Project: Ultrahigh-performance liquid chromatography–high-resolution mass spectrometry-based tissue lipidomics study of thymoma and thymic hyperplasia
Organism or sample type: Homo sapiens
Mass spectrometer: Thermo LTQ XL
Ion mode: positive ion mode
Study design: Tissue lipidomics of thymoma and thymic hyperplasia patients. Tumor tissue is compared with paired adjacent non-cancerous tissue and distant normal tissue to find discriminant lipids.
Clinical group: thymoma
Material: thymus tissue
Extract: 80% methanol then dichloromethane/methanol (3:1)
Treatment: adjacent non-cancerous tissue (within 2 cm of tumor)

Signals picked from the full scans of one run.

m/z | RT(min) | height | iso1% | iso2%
824.613 | 14.61 | 9.5e3 | 48 | -
988.812 | 14.61 | 8.1e3 | - | -
807.687 | 14.61 | 7.0e3 | - | -
1000.814 | 14.61 | 6.7e3 | 89 | -
995.287 | 14.61 | 5.4e3 | - | -
940.779 | 14.61 | 3.8e3 | - | -
566.549 | 14.61 | 3.6e3 | - | -
1023.803 | 14.61 | 3.5e3 | - | -
784.665 | 14.62 | 7.4e4 | 39 | 10
522.595 | 14.62 | 2.6e4 | - | -
768.669 | 14.62 | 1.0e4 | 54 | -
970.767 | 14.62 | 4.3e3 | - | -
950.799 | 14.64 | 4.9e4 | 58 | -
740.638 | 14.64 | 6.0e3 | 56 | -
1045.769 | 14.64 | 5.6e3 | - | -
885.659 | 14.64 | 3.5e3 | - | -
766.653 | 14.66 | 3.3e4 | 48 | -
922.767 | 14.66 | 1.5e4 | - | -
989.817 | 14.66 | 6.9e3 | - | -
673.537 | 14.66 | 5.7e3 | - | -
966.794 | 14.66 | 4.5e3 | - | -
1024.307 | 14.66 | 3.8e3 | 140 | -
978.829 | 14.68 | 2.4e4 | 66 | 24
1018.750 | 14.68 | 5.9e3 | 57 | -
708.230 | 14.68 | 4.9e3 | - | -
894.736 | 14.68 | 4.8e3 | - | -
688.881 | 14.68 | 4.5e3 | - | -
1016.844 | 14.68 | 4.3e3 | - | -
885.735 | 14.68 | 3.8e3 | - | -
661.641 | 14.69 | 9.1e3 | - | -
834.173 | 14.69 | 7.1e3 | - | -
718.595 | 14.69 | 7.0e3 | 51 | -
926.789 | 14.69 | 5.3e3 | - | -
859.246 | 14.69 | 3.4e3 | - | -
827.698 | 14.71 | 2.6e4 | 51 | 14
883.247 | 14.71 | 2.0e4 | - | -
884.248 | 14.71 | 2.0e4 | 58 | 34
833.194 | 14.71 | 1.4e4 | 83 | -
196.783 | 14.71 | 1.1e4 | - | -
198.673 | 14.71 | 7.8e3 | - | -
874.262 | 14.71 | 6.9e3 | 76 | 45
208.063 | 14.71 | 6.7e3 | - | -
873.263 | 14.71 | 6.6e3 | - | -
834.161 | 14.71 | 5.7e3 | - | -
208.313 | 14.71 | 5.5e3 | - | -
429.278 | 14.71 | 4.3e3 | - | -
208.562 | 14.71 | 4.0e3 | - | -
487.037 | 14.71 | 3.8e3 | - | -
965.871 | 14.71 | 3.5e3 | - | -
1052.825 | 14.71 | 3.3e3 | 115 | -
820.701 | 14.73 | 3.7e4 | 53 | 16
888.299 | 14.73 | 1.1e4 | 65 | 71
835.268 | 14.73 | 8.3e3 | - | -
999.801 | 14.73 | 4.2e3 | - | -
792.669 | 14.74 | 2.0e4 | 58 | -
923.770 | 14.74 | 1.2e4 | - | -
982.804 | 14.74 | 5.4e3 | - | -
640.621 | 14.74 | 5.1e3 | - | -
429.283 | 14.74 | 4.4e3 | - | -
272.937 | 14.74 | 4.1e3 | - | -
128.070 | 14.74 | 3.8e3 | - | -
1070.781 | 14.74 | 3.5e3 | - | -
618.166 | 14.74 | 3.5e3 | - | -
660.638 | 14.76 | 2.6e4 | - | -
871.644 | 14.76 | 9.8e3 | 50 | -
846.618 | 14.76 | 8.3e3 | 63 | -
1044.765 | 14.76 | 7.7e3 | - | -
964.775 | 14.76 | 5.8e3 | - | -
1072.795 | 14.76 | 5.8e3 | 72 | -
551.629 | 14.76 | 5.5e3 | - | -
896.753 | 14.76 | 4.2e3 | - | -
991.797 | 14.76 | 3.9e3 | - | -
878.696 | 14.77 | 3.9e4 | 49 | 14
938.778 | 14.77 | 1.3e4 | 52 | -
388.341 | 14.77 | 3.8e3 | - | -
664.622 | 14.77 | 3.7e3 | - | -
724.606 | 14.77 | 3.3e3 | - | -
833.707 | 14.79 | 2.6e4 | 64 | 15
921.755 | 14.79 | 1.6e4 | - | -
134.986 | 14.79 | 9.8e3 | - | -
608.596 | 14.79 | 9.0e3 | - | -
1026.829 | 14.79 | 5.0e3 | 64 | -
663.450 | 14.79 | 4.4e3 | - | -
847.718 | 14.79 | 3.8e3 | - | -
916.756 | 14.79 | 3.7e3 | - | -
852.725 | 14.79 | 3.5e3 | - | -
948.783 | 14.81 | 5.0e4 | 53 | -
946.767 | 14.81 | 1.8e4 | 58 | -
550.626 | 14.81 | 1.4e4 | - | -
600.517 | 14.81 | 6.1e3 | - | -
823.664 | 14.81 | 5.3e3 | - | -
801.646 | 14.81 | 5.0e3 | - | -
186.148 | 14.81 | 4.0e3 | - | -
974.799 | 14.83 | 2.6e4 | 76 | -
634.611 | 14.83 | 2.2e4 | 35 | -
598.575 | 14.83 | 1.8e4 | - | -
620.631 | 14.83 | 1.6e4 | 40 | -
828.682 | 14.83 | 1.4e4 | - | -
776.650 | 14.83 | 1.3e4 | 46 | -
802.664 | 14.83 | 9.8e3 | - | -
710.515 | 14.83 | 7.1e3 | - | -
679.668 | 14.83 | 4.6e3 | - | -
1003.831 | 14.83 | 4.1e3 | - | -
726.621 | 14.83 | 3.9e3 | - | -
830.688 | 14.83 | 3.7e3 | - | -
579.530 | 14.83 | 3.5e3 | - | -
920.752 | 14.84 | 2.2e4 | - | -
852.680 | 14.84 | 1.6e4 | 66 | -
681.481 | 14.84 | 1.3e4 | - | -
619.524 | 14.84 | 1.0e4 | 45 | -
722.626 | 14.84 | 7.7e3 | 49 | -
846.714 | 14.84 | 6.1e3 | - | -
904.711 | 14.84 | 5.1e3 | - | -
694.595 | 14.84 | 4.8e3 | - | -
518.454 | 14.84 | 4.1e3 | - | -
908.729 | 14.84 | 4.1e3 | - | -
250.956 | 14.86 | 4.8e4 | - | -
636.627 | 14.86 | 4.3e4 | 28 | -
831.691 | 14.86 | 1.0e4 | 73 | -
667.506 | 14.86 | 5.9e3 | - | -
936.763 | 14.86 | 5.8e3 | 55 | -
668.617 | 14.88 | 4.0e4 | 32 | -
854.697 | 14.88 | 4.0e4 | 44 | 16
666.601 | 14.88 | 1.9e4 | 49 | -
878.741 | 14.88 | 1.0e4 | 60 | -
694.632 | 14.88 | 7.7e3 | 65 | -
1002.829 | 14.88 | 5.6e3 | - | -
850.709 | 14.88 | 5.1e3 | - | -
997.307 | 14.88 | 4.7e3 | 72 | -
240.180 | 14.88 | 4.3e3 | - | -
732.610 | 14.88 | 4.2e3 | - | -
737.543 | 14.88 | 3.9e3 | - | -
244.190 | 14.88 | 3.9e3 | - | -
680.478 | 14.89 | 3.3e4 | - | -
876.725 | 14.89 | 1.1e4 | 61 | -
645.540 | 14.89 | 4.9e3 | - | -
629.552 | 14.89 | 4.3e3 | - | -
487.038 | 14.89 | 3.7e3 | - | -
662.642 | 14.91 | 5.7e3 | - | -
996.305 | 14.91 | 4.5e3 | - | -
610.538 | 14.91 | 3.9e3 | - | -
981.793 | 14.91 | 3.5e3 | - | -
908.779 | 14.91 | 3.3e3 | - | -
632.632 | 14.93 | 7.4e4 | 34 | 4
677.689 | 14.93 | 1.9e4 | 46 | -
1136.798 | 14.93 | 1.6e4 | 50 | -
223.148 | 14.93 | 9.6e3 | - | -
568.564 | 14.93 | 8.8e3 | - | -
1153.824 | 14.93 | 5.9e3 | - | -
198.672 | 14.93 | 4.7e3 | - | -
788.614 | 14.93 | 3.8e3 | - | -
904.758 | 14.95 | 6.7e4 | 47 | -
628.548 | 14.95 | 8.8e3 | - | -
657.583 | 14.95 | 8.2e3 | - | -
736.540 | 14.95 | 6.5e3 | - | -
909.711 | 14.95 | 4.1e3 | 57 | -
939.801 | 14.95 | 3.6e3 | - | -
872.730 | 14.95 | 3.4e3 | - | -
636.554 | 14.95 | 3.3e3 | - | -
798.679 | 14.96 | 1.6e4 | 43 | -
312.016 | 14.96 | 6.2e3 | - | -
830.704 | 14.96 | 5.4e3 | - | -
679.705 | 14.96 | 5.4e3 | - | -
907.696 | 14.96 | 4.5e3 | - | -
182.165 | 14.96 | 3.3e3 | - | -
902.742 | 14.98 | 3.7e4 | 65 | -
928.757 | 14.98 | 3.3e4 | 52 | -
1018.861 | 14.98 | 7.7e3 | 58 | -
103.421 | 14.98 | 7.5e3 | - | -
103.645 | 14.98 | 3.7e3 | - | -
956.789 | 15.00 | 6.2e4 | 50 | -
992.844 | 15.00 | 2.8e4 | 55 | -
656.580 | 15.00 | 2.3e4 | - | -
870.691 | 15.00 | 9.3e3 | 55 | -
845.679 | 15.00 | 7.2e3 | - | -
716.637 | 15.00 | 7.1e3 | 53 | -
122.096 | 15.00 | 6.3e3 | - | -
744.669 | 15.00 | 5.5e3 | - | -
194.060 | 15.00 | 5.3e3 | - | -
935.727 | 15.00 | 4.1e3 | - | -
1021.769 | 15.00 | 3.4e3 | - | -
803.699 | 15.02 | 1.7e4 | 44 | -
965.817 | 15.02 | 1.3e4 | 68 | -
818.660 | 15.02 | 9.1e3 | 42 | 31
938.798 | 15.02 | 6.3e3 | - | -
800.303 | 15.02 | 6.2e3 | 59 | 54
941.796 | 15.03 | 3.3e4 | - | -
198.667 | 15.03 | 3.5e3 | - | -
693.685 | 15.05 | 7.5e4 | 35 | 7
844.676 | 15.05 | 1.7e4 | - | -
894.691 | 15.05 | 8.3e3 | - | -
776.268 | 15.05 | 5.3e3 | - | -
1020.764 | 15.05 | 5.1e3 | - | -
980.787 | 15.05 | 4.9e3 | - | -
944.754 | 15.05 | 3.8e3 | - | -
652.657 | 15.05 | 3.7e3 | - | -
773.273 | 15.07 | 5.5e4 | 63 | 24
912.762 | 15.07 | 4.2e4 | 62 | -
974.746 | 15.07 | 2.9e4 | 55 | 16
964.814 | 15.07 | 2.0e4 | - | -
885.661 | 15.08 | 6.7e4 | 51 | 14
837.679 | 15.08 | 5.5e4 | 44 | 10
827.674 | 15.08 | 1.5e4 | 106 | -
203.927 | 15.08 | 1.1e4 | - | -
204.178 | 15.08 | 5.4e3 | - | -
1074.814 | 15.08 | 4.1e3 | - | -
896.708 | 15.08 | 4.0e3 | - | -
144.065 | 15.08 | 3.8e3 | - | -
899.713 | 15.08 | 3.7e3 | - | -
782.684 | 15.08 | 3.3e3 | - | -
667.669 | 15.10 | 4.5e4 | 42 | -
953.647 | 15.10 | 1.1e4 | 52 | -
604.599 | 15.10 | 8.3e3 | 53 | -
1019.639 | 15.10 | 8.1e3 | 53 | -
624.234 | 15.10 | 5.5e3 | - | -
858.715 | 15.10 | 4.7e3 | 72 | -
608.631 | 15.10 | 4.5e3 | 59 | -
925.653 | 15.10 | 4.1e3 | - | -
940.794 | 15.12 | 5.3e4 | - | -
736.643 | 15.12 | 4.5e4 | 53 | 10
682.596 | 15.12 | 3.4e4 | 43 | -
708.611 | 15.12 | 2.9e4 | 47 | -
734.627 | 15.12 | 1.3e4 | 49 | -
828.689 | 15.12 | 1.2e4 | 59 | -
196.782 | 15.12 | 1.1e4 | - | -
815.795 | 15.12 | 9.0e3 | 81 | -
1046.781 | 15.12 | 6.6e3 | 89 | -
198.674 | 15.12 | 6.3e3 | - | -
631.619 | 15.12 | 6.1e3 | - | -
853.652 | 15.12 | 5.1e3 | - | -
980.845 | 15.12 | 4.9e3 | 58 | -
815.901 | 15.12 | 4.4e3 | - | -
569.567 | 15.12 | 3.7e3 | - | -
890.741 | 15.12 | 3.3e3 | - | -
710.627 | 15.13 | 3.8e4 | 42 | 7
762.659 | 15.13 | 1.9e4 | 46 | -
815.615 | 15.13 | 9.7e3 | - | -
599.578 | 15.13 | 7.0e3 | - | -
643.632 | 15.13 | 6.5e3 | 50 | -
805.810 | 15.13 | 4.8e3 | - | -
922.767 | 15.15 | 3.6e4 | 53 | 15
482.951 | 15.15 | 7.9e3 | - | -
925.787 | 15.15 | 6.6e3 | - | -
828.643 | 15.15 | 6.3e3 | 53 | -
746.626 | 15.15 | 6.1e3 | - | -
701.569 | 15.15 | 5.5e3 | - | -
532.543 | 15.15 | 5.0e3 | - | -
102.129 | 15.15 | 4.9e3 | - | -
896.754 | 15.15 | 4.4e3 | - | -
950.798 | 15.17 | 5.4e4 | 63 | 19
885.734 | 15.17 | 6.3e3 | - | -
676.657 | 15.17 | 5.4e3 | - | -
966.789 | 15.17 | 3.9e3 | 68 | -
983.807 | 15.17 | 3.4e3 | - | -
976.814 | 15.18 | 2.7e4 | - | -
808.700 | 15.18 | 4.6e3 | - | -
123.091 | 15.18 | 4.1e3 | - | -
802.630 | 15.20 | 2.7e4 | 49 | -
910.745 | 15.20 | 1.3e4 | 62 | -
907.188 | 15.20 | 4.5e3 | - | -
918.772 | 15.20 | 4.3e3 | - | -
908.190 | 15.20 | 4.1e3 | - | -
227.067 | 15.20 | 3.6e3 | - | -
174.127 | 15.20 | 3.4e3 | - | -
938.777 | 15.22 | 2.5e4 | 64 | -
957.266 | 15.22 | 2.4e4 | 65 | 50
103.811 | 15.22 | 2.0e4 | - | -
907.234 | 15.22 | 2.0e4 | 77 | -
103.923 | 15.22 | 1.8e4 | - | -
907.297 | 15.22 | 1.7e4 | 48 | 50
822.715 | 15.22 | 1.5e4 | 57 | -
908.293 | 15.22 | 1.4e4 | 30 | -
962.318 | 15.22 | 1.0e4 | 74 | -
948.282 | 15.22 | 8.8e3 | 67 | 58
796.700 | 15.22 | 7.4e3 | 55 | -
226.568 | 15.22 | 5.2e3 | - | -
226.818 | 15.22 | 4.3e3 | - | -
927.721 | 15.22 | 3.7e3 | - | -
194.117 | 15.22 | 3.7e3 | - | -
596.595 | 15.23 | 2.7e4 | 40 | -
947.281 | 15.23 | 8.8e3 | - | -
795.687 | 15.23 | 8.3e3 | - | -
907.172 | 15.23 | 8.0e3 | - | -
884.731 | 15.23 | 7.8e3 | - | -
198.675 | 15.23 | 5.9e3 | - | -
908.341 | 15.23 | 4.6e3 | - | -
907.345 | 15.23 | 4.4e3 | - | -
684.647 | 15.23 | 4.4e3 | - | -
198.679 | 15.23 | 4.1e3 | - | -
874.746 | 15.23 | 4.1e3 | - | -
429.277 | 15.23 | 3.8e3 | - | -
228.195 | 15.23 | 3.7e3 | - | -
618.158 | 15.23 | 3.4e3 | - | -
807.688 | 15.23 | 3.4e3 | - | -
1010.859 | 15.23 | 3.3e3 | - | -
812.696 | 15.25 | 7.1e4 | 41 | 7
977.817 | 15.25 | 1.8e4 | - | -
949.785 | 15.25 | 1.4e4 | - | -
560.574 | 15.25 | 1.1e4 | 35 | -
637.658 | 15.25 | 8.0e3 | - | -
984.820 | 15.25 | 4.9e3 | - | -
665.689 | 15.25 | 4.8e3 | - | -
283.018 | 15.25 | 3.9e3 | - | -
786.657 | 15.25 | 3.9e3 | - | -
821.703 | 15.25 | 3.4e3 | - | -
878.742 | 15.26 | 1.8e4 | 48 | -
620.631 | 15.26 | 1.1e4 | 58 | -
625.629 | 15.26 | 7.7e3 | - | -
848.730 | 15.26 | 5.7e3 | - | -
992.809 | 15.26 | 4.5e3 | - | -
1070.325 | 15.26 | 4.3e3 | 75 | -
626.569 | 15.26 | 4.1e3 | - | -
852.726 | 15.26 | 4.0e3 | - | -
761.645 | 15.28 | 5.7e3 | - | -
946.804 | 15.28 | 4.8e3 | - | -
944.789 | 15.28 | 3.9e3 | - | -
988.847 | 15.28 | 3.9e3 | - | -
460.267 | 15.30 | 1.1e4 | - | -
965.795 | 15.30 | 7.1e3 | - | -
432.237 | 15.30 | 5.8e3 | - | -
937.763 | 15.30 | 4.4e3 | - | -
112.075 | 15.30 | 4.4e3 | - | -
652.659 | 15.30 | 3.9e3 | - | -
145.169 | 15.32 | 6.7e4 | - | -
103.645 | 15.32 | 2.1e4 | - | -
196.784 | 15.32 | 8.8e3 | - | -
696.610 | 15.32 | 5.7e3 | - | -
775.276 | 15.32 | 5.4e3 | - | -
722.626 | 15.32 | 5.2e3 | - | -
962.777 | 15.32 | 4.9e3 | 56 | -
862.747 | 15.33 | 2.2e4 | 56 | -
760.642 | 15.33 | 1.3e4 | - | -
994.860 | 15.33 | 1.3e4 | 64 | 28
103.756 | 15.33 | 9.4e3 | - | -
100.530 | 15.33 | 8.4e3 | - | -
966.828 | 15.33 | 7.9e3 | 53 | -
144.065 | 15.33 | 6.2e3 | - | -
925.684 | 15.33 | 3.7e3 | - | -
850.710 | 15.33 | 3.4e3 | - | -
586.537 | 15.33 | 3.3e3 | - | -
856.712 | 15.35 | 2.1e4 | 45 | -
909.711 | 15.35 | 1.2e4 | 65 | -
903.744 | 15.35 | 1.1e4 | - | -
715.584 | 15.35 | 1.1e4 | - | -
724.642 | 15.35 | 8.5e3 | 42 | -
668.652 | 15.35 | 7.5e3 | 43 | -
831.700 | 15.35 | 6.9e3 | 55 | -
750.657 | 15.35 | 5.8e3 | - | -
718.596 | 15.35 | 5.1e3 | - | -
240.180 | 15.35 | 4.6e3 | - | -
894.721 | 15.35 | 4.3e3 | - | -
987.838 | 15.35 | 3.8e3 | - | -
158.081 | 15.35 | 3.4e3 | - | -
919.800 | 15.35 | 3.4e3 | - | -
145.169 | 15.37 | 6.4e4 | 5 | -
636.627 | 15.37 | 3.1e4 | 34 | -
880.712 | 15.37 | 1.1e4 | 59 | -
990.808 | 15.37 | 5.6e3 | - | -
935.726 | 15.37 | 5.3e3 | 62 | -
911.729 | 15.37 | 5.1e3 | - | -
681.685 | 15.37 | 3.8e3 | 66 | -
804.681 | 15.38 | 1.1e4 | 50 | -
861.734 | 15.38 | 7.8e3 | - | -
937.825 | 15.38 | 4.1e3 | - | -
101.867 | 15.40 | 1.1e4 | - | -
1020.876 | 15.40 | 6.9e3 | 80 | -
964.793 | 15.42 | 9.5e3 | - | -
104.758 | 15.42 | 9.0e3 | - | -
919.733 | 15.42 | 7.6e3 | 49 | -
945.816 | 15.42 | 5.3e3 | - | -
732.829 | 15.42 | 4.7e3 | 61 | -
853.727 | 15.42 | 4.5e3 | - | -
882.728 | 15.42 | 4.0e3 | - | -
186.148 | 15.42 | 4.0e3 | - | -
670.632 | 15.44 | 4.5e4 | 31 | 8
891.701 | 15.44 | 6.5e3 | 50 | -
101.755 | 15.44 | 5.9e3 | - | -
879.736 | 15.44 | 5.3e3 | 59 | -
695.537 | 15.44 | 5.2e3 | - | -
774.657 | 15.44 | 5.1e3 | - | -
985.821 | 15.44 | 4.5e3 | - | -
817.696 | 15.44 | 4.4e3 | - | -
666.637 | 15.44 | 3.6e3 | - | -
101.644 | 15.45 | 1.7e4 | - | -
647.556 | 15.45 | 7.8e3 | 49 | -
664.658 | 15.45 | 4.1e3 | 47 | -
910.259 | 15.45 | 3.8e3 | - | -
124.038 | 15.45 | 3.6e3 | - | -
112.050 | 15.47 | 3.9e3 | - | -
860.730 | 15.49 | 1.3e4 | - | -
991.812 | 15.49 | 6.7e3 | - | -
869.718 | 15.49 | 5.4e3 | - | -
729.600 | 15.49 | 4.8e3 | - | -
668.616 | 15.49 | 4.8e3 | - | -
917.718 | 15.49 | 3.6e3 | - | -
684.611 | 15.51 | 3.0e4 | 44 | -
679.705 | 15.51 | 2.1e4 | 38 | -
874.320 | 15.51 | 1.9e4 | 61 | 64
608.631 | 15.51 | 4.9e3 | - | -
810.716 | 15.51 | 3.6e3 | - | -
